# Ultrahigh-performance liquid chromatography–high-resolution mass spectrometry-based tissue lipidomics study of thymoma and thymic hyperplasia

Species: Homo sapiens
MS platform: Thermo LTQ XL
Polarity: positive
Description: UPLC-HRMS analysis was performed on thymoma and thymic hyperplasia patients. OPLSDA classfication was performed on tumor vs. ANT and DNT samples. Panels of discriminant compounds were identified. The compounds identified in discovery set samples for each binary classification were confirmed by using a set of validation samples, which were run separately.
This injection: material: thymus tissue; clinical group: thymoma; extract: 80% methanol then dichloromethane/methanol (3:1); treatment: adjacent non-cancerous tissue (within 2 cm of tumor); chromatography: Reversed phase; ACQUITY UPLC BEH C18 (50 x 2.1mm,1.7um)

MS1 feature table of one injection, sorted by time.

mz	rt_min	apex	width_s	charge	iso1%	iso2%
110.059	12.66	1.4e4	155	-	-	-
122.096	12.66	6.4e3	69	-	-	-
606.523	12.66	3.1e3	32	-	-	-
772.583	12.68	4.5e4	20	1	36	9
822.596	12.68	4.3e3	18	1	56	-
776.613	12.68	4.1e3	25	1	59	-
610.621	12.68	3.9e3	18	-	-	-
302.305	12.70	1.1e4	273	-	-	-
749.575	12.70	1.0e4	19	1	18	-
950.508	12.70	5.0e3	25	-	-	-
228.149	12.70	4.4e3	69	-	-	-
599.577	12.70	3.6e3	60	-	-	-
129.101	12.70	3.1e3	40	-	-	-
791.623	12.72	8.4e3	19	-	-	-
796.581	12.72	7.2e3	18	-	-	-
862.535	12.72	6.2e3	21	1	53	-
746.639	12.72	3.1e3	15	-	-	-
768.548	12.73	1.1e4	23	1	48	-
654.600	12.73	3.1e3	12	-	-	-
605.516	12.75	3.3e3	14	-	-	-
792.627	12.77	3.8e3	19	1	38	-
884.516	12.77	3.4e3	12	1	38	-
756.631	12.81	7.8e3	16	-	-	-
773.649	12.81	3.6e3	20	-	-	-
797.584	12.85	3.4e3	21	-	-	-
504.511	12.90	5.0e3	18	-	-	-
808.662	12.90	4.0e3	19	1	56	-
116.106	12.92	1.2e4	245	-	-	-
690.600	12.92	1.0e4	20	1	40	-
331.339	12.92	4.6e3	50	-	-	-
111.091	12.96	4.5e4	8	-	-	-
662.569	12.96	6.4e3	21	1	53	-
531.348	12.96	6.2e3	66	-	-	-
652.585	12.96	4.8e3	26	1	47	-
581.596	12.96	4.5e3	23	1	46	-
130.158	12.98	2.6e4	144	-	-	-
294.981	13.00	5.9e3	126	-	-	-
131.117	13.00	4.9e3	11	-	-	-
787.666	13.00	4.8e3	15	-	-	-
104.106	13.02	2.4e4	139	-	-	-
460.267	13.02	9.3e3	141	-	-	-
812.613	13.02	8.2e3	19	1	41	-
240.180	13.04	7.0e3	88	-	-	-
196.803	13.04	5.7e3	10	-	-	-
272.937	13.04	3.4e3	25	-	-	-
113.107	13.05	5.7e4	36	-	-	-
716.616	13.05	1.4e4	17	1	53	-
688.584	13.05	8.3e3	19	1	44	-
143.081	13.05	3.4e3	35	-	-	-
139.122	13.07	1.6e4	129	-	-	-
100.111	13.09	2.3e4	139	-	-	-
103.122	13.09	1.8e4	143	-	-	-
109.075	13.09	5.8e3	41	-	-	-
115.122	13.11	4.6e4	272	-	-	-
761.650	13.11	2.4e4	18	1	51	9
104.070	13.11	2.2e4	310	-	-	-
680.579	13.11	4.3e3	20	1	50	-
198.690	13.11	4.1e3	24	-	-	-
173.201	13.11	4.0e3	16	-	-	-
141.113	13.13	1.5e4	75	-	-	-
150.112	13.15	7.1e3	39	-	-	-
125.070	13.17	4.9e3	88	-	-	-
844.602	13.23	1.0e4	62	-	-	-
158.117	13.23	4.3e3	28	-	-	-
139.049	13.23	4.1e3	68	-	-	-
799.666	13.24	3.0e4	21	1	44	-
813.681	13.24	1.6e4	20	1	49	13
196.801	13.24	6.2e3	10	-	-	-
113.070	13.26	5.3e3	43	-	-	-
384.934	13.28	9.6e3	126	-	-	-
196.154	13.28	5.5e3	59	-	-	-
845.606	13.28	5.4e3	39	-	-	-
198.693	13.28	3.9e3	48	-	-	-
758.178	13.30	4.0e3	15	-	-	-
487.037	13.30	3.2e3	92	-	-	-
831.691	13.32	1.4e4	24	1	53	-
758.285	13.32	3.7e3	3	-	-	-
790.246	13.34	7.1e3	22	-	-	-
758.268	13.34	5.2e3	17	-	-	-
815.282	13.37	5.2e3	18	-	-	-
758.256	13.39	8.9e3	15	-	-	-
759.256	13.39	7.2e3	15	1	46	32
758.185	13.39	7.1e3	7	1	71	50
760.196	13.39	5.6e3	8	1	43	-
760.254	13.39	5.5e3	14	1	42	-
758.157	13.39	4.0e3	19	1	74	61
759.277	13.39	3.1e3	15	1	64	-
759.269	13.41	4.2e3	13	-	-	-
776.612	13.41	4.0e3	27	1	46	-
182.165	13.41	4.0e3	11	-	-	-
356.939	13.41	3.6e3	41	-	-	-
814.280	13.43	8.9e3	19	-	-	-
809.228	13.43	3.5e3	21	1	76	49
816.279	13.43	3.2e3	22	-	-	-
764.210	13.45	5.2e3	21	-	-	-
198.693	13.45	4.0e3	21	-	-	-
774.653	13.47	1.9e4	24	1	25	-
758.192	13.47	9.1e3	13	-	-	-
760.187	13.47	5.0e3	21	-	-	-
759.200	13.50	9.5e3	13	-	-	-
758.246	13.50	9.5e3	19	-	-	-
760.246	13.50	5.6e3	20	-	-	-
791.244	13.50	3.2e3	19	-	-	-
773.650	13.52	4.2e4	27	-	-	-
122.125	13.52	6.0e3	12	-	-	-
111.055	13.52	4.0e3	34	-	-	-
805.675	13.52	3.3e3	26	-	-	-
196.807	13.54	6.5e3	14	-	-	-
758.192	13.54	5.5e3	9	-	-	-
172.133	13.56	5.8e3	21	-	-	-
143.154	13.58	1.3e4	63	-	-	-
802.628	13.58	5.7e3	30	1	72	-
125.107	13.60	2.6e4	273	-	-	-
116.081	13.61	4.1e3	23	-	-	-
195.122	13.73	1.5e4	239	-	-	-
829.675	13.76	3.7e3	20	-	-	-
799.667	13.78	6.4e4	19	1	38	8
850.665	13.78	6.4e3	18	1	47	-
111.091	13.80	4.4e4	74	-	-	-
614.570	13.80	2.2e4	10	1	35	-
811.665	13.80	3.3e3	21	-	-	-
592.600	13.80	3.1e3	13	1	56	-
643.632	13.82	6.2e3	29	1	43	-
402.392	13.82	4.0e3	13	-	-	-
330.336	13.84	3.0e4	306	-	-	-
792.667	13.86	7.4e3	22	-	-	-
819.590	13.86	5.0e3	46	-	-	-
784.608	13.87	3.7e3	13	-	-	-
198.694	13.87	3.4e3	27	-	-	-
586.538	13.89	1.4e4	10	1	31	-
688.584	13.89	7.1e3	9	1	50	-
716.615	13.89	5.4e3	10	1	40	-
608.595	13.89	3.2e3	22	-	-	-
358.367	13.91	3.1e4	147	1	17	-
274.274	13.91	3.0e4	306	-	-	-
824.649	13.91	1.0e4	14	1	53	-
612.572	13.91	4.5e3	13	-	-	-
640.604	13.91	3.9e3	12	-	-	-
782.603	13.93	3.3e4	12	1	43	-
762.598	13.93	3.1e4	12	1	38	11
530.345	13.93	2.0e4	135	-	-	-
818.587	13.93	1.1e4	48	-	-	-
730.571	13.93	5.7e3	18	-	-	-
764.635	13.93	5.2e3	25	1	59	-
740.617	13.93	4.6e3	13	1	51	-
682.360	13.93	4.5e3	17	-	-	-
812.613	13.93	3.6e3	13	-	-	-
617.509	13.95	3.2e4	11	-	-	-
665.490	13.95	1.3e4	12	1	39	-
480.306	13.95	9.0e3	12	1	27	-
633.482	13.95	7.3e3	11	-	-	-
374.361	13.95	6.2e3	51	-	-	-
198.695	13.95	4.9e3	17	-	-	-
793.671	13.95	4.1e3	17	-	-	-
577.516	13.95	3.4e3	15	-	-	-
964.778	13.97	4.5e3	26	1	54	-
244.190	13.97	3.2e3	44	-	-	-
799.469	13.98	5.0e3	11	1	50	-
668.619	13.98	3.5e3	9	-	-	-
339.288	13.98	3.4e3	12	-	-	-
803.658	13.98	3.3e3	18	-	-	-
876.680	14.00	1.9e4	11	1	49	14
618.512	14.00	1.0e4	12	-	-	-
818.682	14.00	5.5e3	22	-	-	-
790.652	14.00	3.8e3	16	-	-	-
457.434	14.00	3.3e3	20	-	-	-
612.583	14.00	3.2e3	11	-	-	-
643.524	14.02	1.7e4	11	1	39	-
691.505	14.02	6.7e3	10	1	32	-
659.498	14.02	5.9e3	11	1	53	-
922.766	14.02	4.2e3	28	-	-	-
1151.811	14.04	4.1e3	10	1	71	-
634.611	14.05	4.2e4	9	1	37	7
1134.783	14.05	1.3e4	9	1	52	29
552.569	14.07	1.1e4	9	1	31	-
431.382	14.07	3.6e3	38	-	-	-
430.407	14.09	1.6e4	50	-	-	-
948.782	14.09	1.1e4	24	1	69	-
827.668	14.09	5.6e3	12	-	-	-
736.540	14.09	3.2e3	26	-	-	-
976.813	14.11	9.6e3	15	1	48	-
760.582	14.11	7.6e3	11	1	43	-
828.688	14.11	6.0e3	6	1	50	-
668.652	14.11	3.1e3	18	-	-	-
318.299	14.13	5.7e3	151	-	-	-
651.673	14.13	5.1e3	8	1	57	-
416.372	14.13	5.0e3	18	-	-	-
388.340	14.13	3.5e3	39	-	-	-
798.598	14.13	3.4e3	14	-	-	-
975.802	14.14	3.7e3	10	-	-	-
338.341	14.14	3.4e3	31	-	-	-
573.490	14.14	3.4e3	23	-	-	-
824.613	14.14	3.2e3	10	1	67	-
761.221	14.14	3.1e3	5	-	-	-
1108.767	14.16	1.3e4	7	1	74	28
221.060	14.16	1.2e4	83	-	-	-
800.650	14.16	1.2e4	12	1	63	16
692.617	14.18	4.5e4	7	1	41	-
516.423	14.18	2.1e4	52	1	23	-
488.392	14.18	6.5e3	41	-	-	-
